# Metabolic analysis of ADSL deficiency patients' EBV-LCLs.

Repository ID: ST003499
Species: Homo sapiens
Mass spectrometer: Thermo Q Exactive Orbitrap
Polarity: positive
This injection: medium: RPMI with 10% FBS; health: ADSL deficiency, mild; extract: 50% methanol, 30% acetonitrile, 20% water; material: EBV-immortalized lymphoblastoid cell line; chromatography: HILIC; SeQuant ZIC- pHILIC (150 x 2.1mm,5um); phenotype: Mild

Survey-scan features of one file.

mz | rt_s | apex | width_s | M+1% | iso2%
140.071 | 776 | 1.2e5 | 221 | - | -
252.159 | 776 | 9.4e4 | 158 | - | -
724.074 | 776 | 9.3e4 | 16 | - | -
164.136 | 776 | 8.3e4 | 25 | - | -
304.212 | 776 | 7.4e4 | 8 | - | -
205.155 | 777 | 2.0e5 | 20 | - | -
270.181 | 777 | 1.3e5 | 121 | - | -
600.801 | 777 | 8.1e4 | 19 | - | -
115.087 | 777 | 7.8e4 | 15 | - | -
382.866 | 778 | 2.2e5 | 42 | - | -
251.175 | 778 | 1.3e5 | 167 | - | -
211.108 | 779 | 7.7e4 | 91 | - | -
613.159 | 781 | 3.3e5 | 11 | 27 | -
307.084 | 781 | 1.7e5 | 13 | - | -
262.051 | 781 | 1.1e5 | 35 | - | -
143.107 | 781 | 7.9e4 | 39 | - | -
214.108 | 781 | 7.8e4 | 106 | - | -
212.082 | 782 | 1.6e5 | 33 | - | -
184.133 | 782 | 8.0e4 | 52 | - | -
572.001 | 782 | 7.4e4 | 18 | - | -
187.108 | 783 | 1.7e5 | 370 | - | -
203.103 | 783 | 1.4e5 | 298 | - | -
703.932 | 783 | 9.4e4 | 8 | - | -
619.193 | 783 | 8.4e4 | 9 | - | -
254.139 | 783 | 8.1e4 | 82 | - | -
168.069 | 783 | 7.7e4 | 30 | - | -
304.162 | 783 | 7.3e4 | 8 | - | -
525.030 | 785 | 2.2e5 | 21 | - | -
134.118 | 785 | 1.3e5 | 23 | - | -
621.695 | 786 | 7.6e5 | 27 | - | -
827.755 | 786 | 6.6e5 | 29 | 70 | -
212.106 | 786 | 3.2e5 | 23 | - | -
570.999 | 786 | 3.2e5 | 25 | - | -
529.988 | 786 | 3.0e5 | 25 | - | -
623.443 | 786 | 1.3e5 | 10 | - | -
712.649 | 787 | 1.9e5 | 10 | - | -
215.094 | 787 | 1.9e5 | 41 | - | -
706.369 | 787 | 1.7e5 | 8 | - | -
711.933 | 787 | 1.3e5 | 22 | - | -
74.060 | 787 | 1.2e5 | 65 | - | -
529.970 | 787 | 1.1e5 | 21 | - | -
844.252 | 787 | 9.1e4 | 10 | 120 | -
85.051 | 787 | 7.7e4 | 76 | - | -
212.087 | 788 | 4.4e5 | 40 | - | -
212.085 | 788 | 4.2e5 | 46 | - | -
746.098 | 788 | 2.8e5 | 10 | 39 | -
176.092 | 788 | 1.9e5 | 401 | - | -
831.586 | 788 | 1.5e5 | 29 | - | -
723.931 | 788 | 9.9e4 | 10 | - | -
212.178 | 788 | 9.8e4 | 23 | - | -
86.096 | 788 | 8.5e4 | 27 | - | -
150.128 | 788 | 8.4e4 | 36 | - | -
707.503 | 788 | 8.2e4 | 8 | - | -
223.097 | 788 | 7.8e4 | 23 | - | -
286.201 | 788 | 7.3e4 | 15 | - | -
828.590 | 790 | 8.5e5 | 33 | - | -
710.507 | 790 | 8.1e5 | 46 | - | -
621.946 | 790 | 2.2e5 | 16 | - | -
270.148 | 790 | 1.9e5 | 49 | - | -
622.070 | 790 | 1.6e5 | 11 | - | -
212.011 | 790 | 1.1e5 | 104 | - | -
92.071 | 790 | 8.3e4 | 42 | - | -
382.201 | 790 | 8.1e4 | 23 | - | -
621.819 | 791 | 5.2e5 | 16 | - | -
830.587 | 791 | 1.4e5 | 16 | - | -
623.568 | 791 | 1.3e5 | 9 | - | -
444.032 | 791 | 1.3e5 | 9 | - | -
342.202 | 792 | 1.2e5 | 32 | - | -
423.183 | 792 | 9.0e4 | 19 | - | -
98.984 | 793 | 3.9e5 | 13 | - | -
315.158 | 793 | 3.0e5 | 39 | - | -
404.025 | 793 | 2.2e5 | 19 | - | -
101.107 | 793 | 1.0e5 | 119 | - | -
181.122 | 793 | 9.8e4 | 135 | - | -
621.569 | 795 | 8.5e5 | 37 | - | -
175.144 | 795 | 5.9e5 | 13 | - | -
712.076 | 795 | 3.1e5 | 50 | - | -
710.794 | 795 | 2.7e5 | 23 | - | -
212.128 | 795 | 1.8e5 | 61 | - | -
212.065 | 795 | 1.7e5 | 19 | - | -
831.920 | 795 | 1.3e5 | 42 | - | -
142.939 | 795 | 1.2e5 | 17 | - | -
559.158 | 795 | 8.4e4 | 27 | - | -
830.922 | 796 | 1.7e5 | 44 | 58 | -
724.074 | 796 | 1.5e5 | 9 | - | -
263.087 | 796 | 1.2e5 | 6 | - | -
262.898 | 796 | 1.1e5 | 17 | - | -
372.187 | 796 | 1.1e5 | 59 | - | -
171.110 | 796 | 1.0e5 | 14 | - | -
703.360 | 796 | 8.2e4 | 9 | - | -
712.220 | 797 | 3.8e5 | 23 | 16 | -
621.068 | 797 | 3.8e5 | 38 | 26 | -
302.148 | 797 | 7.4e4 | 19 | - | -
712.362 | 798 | 3.8e5 | 29 | - | -
249.072 | 798 | 1.3e5 | 8 | - | -
831.255 | 798 | 9.4e4 | 25 | 148 | -
246.110 | 798 | 8.9e4 | 29 | - | -
212.180 | 798 | 7.5e4 | 42 | - | -
828.925 | 800 | 2.5e5 | 33 | - | -
830.418 | 800 | 1.1e5 | 6 | 182 | -
401.248 | 800 | 7.4e4 | 15 | - | -
829.092 | 801 | 1.3e5 | 29 | - | -
125.084 | 801 | 7.4e4 | 15 | - | -
261.121 | 802 | 5.3e5 | 167 | - | -
399.145 | 802 | 1.6e5 | 41 | - | -
240.171 | 802 | 8.5e4 | 50 | - | -
98.060 | 802 | 8.1e4 | 45 | - | -
306.181 | 802 | 7.6e4 | 12 | - | -
171.102 | 802 | 7.5e4 | 10 | - | -
98.984 | 804 | 3.5e5 | 15 | - | -
623.694 | 804 | 1.1e5 | 19 | - | -
128.107 | 804 | 8.3e4 | 42 | - | -
109.101 | 804 | 7.3e4 | 44 | - | -
623.318 | 805 | 1.9e5 | 39 | - | -
198.124 | 805 | 1.5e5 | 168 | - | -
155.107 | 805 | 7.6e4 | 41 | - | -
168.102 | 805 | 7.2e4 | 13 | - | -
295.166 | 807 | 7.9e4 | 26 | - | -
712.506 | 809 | 3.4e5 | 6 | - | -
156.077 | 809 | 1.7e5 | 55 | - | -
712.792 | 810 | 1.6e5 | 28 | - | -
139.050 | 810 | 1.4e5 | 9 | - | -
127.050 | 811 | 2.0e5 | 405 | - | -
154.044 | 811 | 8.0e4 | 155 | - | -
310.009 | 811 | 7.4e4 | 9 | - | -
217.118 | 813 | 1.2e5 | 212 | - | -
408.368 | 813 | 8.6e4 | 132 | - | -
111.067 | 814 | 1.7e5 | 300 | - | -
103.087 | 814 | 1.7e5 | 24 | - | -
623.193 | 814 | 1.5e5 | 23 | - | -
262.124 | 814 | 7.8e4 | 14 | - | -
268.104 | 814 | 7.6e4 | 70 | - | -
623.443 | 815 | 1.9e5 | 38 | - | -
623.568 | 815 | 1.6e5 | 19 | - | -
831.586 | 815 | 1.1e5 | 26 | - | -
606.084 | 816 | 1.2e5 | 6 | - | -
297.917 | 816 | 9.9e4 | 122 | - | -
184.133 | 816 | 8.6e4 | 83 | - | -
139.050 | 818 | 1.5e5 | 6 | - | -
284.889 | 821 | 1.6e5 | 116 | - | -
101.072 | 821 | 7.5e4 | 11 | - | -
621.820 | 823 | 3.2e5 | 15 | - | -
710.793 | 823 | 2.0e5 | 10 | - | -
205.155 | 823 | 9.9e4 | 14 | - | -
526.431 | 823 | 8.3e4 | 111 | - | -
502.003 | 825 | 4.0e5 | 26 | - | -
188.128 | 825 | 1.1e5 | 336 | - | -
191.164 | 825 | 7.6e4 | 50 | - | -
269.111 | 827 | 7.8e4 | 132 | - | -
139.050 | 828 | 1.5e5 | 24 | - | -
172.133 | 828 | 8.6e4 | 294 | - | -
275.104 | 829 | 1.9e5 | 85 | - | -
388.190 | 829 | 1.7e5 | 23 | - | -
444.032 | 829 | 1.6e5 | 29 | - | -
358.050 | 829 | 1.5e5 | 295 | - | -
150.128 | 829 | 7.2e4 | 14 | - | -
306.871 | 830 | 1.2e5 | 108 | - | -
216.067 | 832 | 4.0e5 | 155 | - | -
152.047 | 832 | 2.6e5 | 412 | - | -
161.129 | 832 | 2.5e5 | 13 | - | -
212.106 | 832 | 2.0e5 | 80 | - | -
193.095 | 832 | 2.0e5 | 131 | - | -
484.976 | 832 | 1.7e5 | 22 | - | -
161.092 | 832 | 1.2e5 | 46 | - | -
134.118 | 832 | 9.2e4 | 52 | - | -
126.091 | 832 | 8.0e4 | 252 | - | -
404.848 | 832 | 7.9e4 | 59 | - | -
192.123 | 832 | 7.8e4 | 18 | - | -
156.066 | 832 | 7.4e4 | 12 | - | -
241.144 | 832 | 7.2e4 | 38 | - | -
623.317 | 833 | 9.2e4 | 11 | - | -
445.165 | 833 | 9.2e4 | 79 | - | -
168.102 | 833 | 8.8e4 | 50 | - | -
424.102 | 835 | 1.0e5 | 8 | - | -
831.089 | 835 | 9.0e4 | 6 | - | -
250.038 | 835 | 8.9e4 | 10 | - | -
92.071 | 835 | 7.5e4 | 69 | - | -
198.185 | 837 | 7.5e4 | 118 | - | -
186.912 | 838 | 2.2e5 | 160 | - | -
239.932 | 838 | 1.7e5 | 167 | - | -
714.644 | 838 | 1.6e5 | 12 | - | -
319.898 | 838 | 8.5e4 | 82 | - | -
712.792 | 839 | 9.4e4 | 13 | - | -
214.647 | 840 | 1.4e5 | 15 | - | -
212.063 | 840 | 1.1e5 | 43 | - | -
714.726 | 840 | 1.0e5 | 13 | - | -
164.930 | 843 | 6.9e5 | 168 | - | -
298.187 | 846 | 3.0e5 | 15 | - | -
153.066 | 847 | 9.7e4 | 154 | - | -
598.067 | 847 | 7.2e4 | 6 | - | -
98.984 | 848 | 3.9e5 | 38 | - | -
179.128 | 849 | 4.3e5 | 10 | - | -
357.250 | 849 | 3.7e5 | 15 | 17 | -
226.068 | 849 | 1.5e5 | 140 | - | -
242.907 | 849 | 8.3e4 | 112 | - | -
129.127 | 849 | 7.2e4 | 50 | - | -
209.154 | 849 | 7.2e4 | 38 | - | -
242.158 | 851 | 8.6e4 | 281 | - | -
132.077 | 851 | 7.8e4 | 79 | - | -
236.073 | 852 | 2.6e5 | 122 | - | -
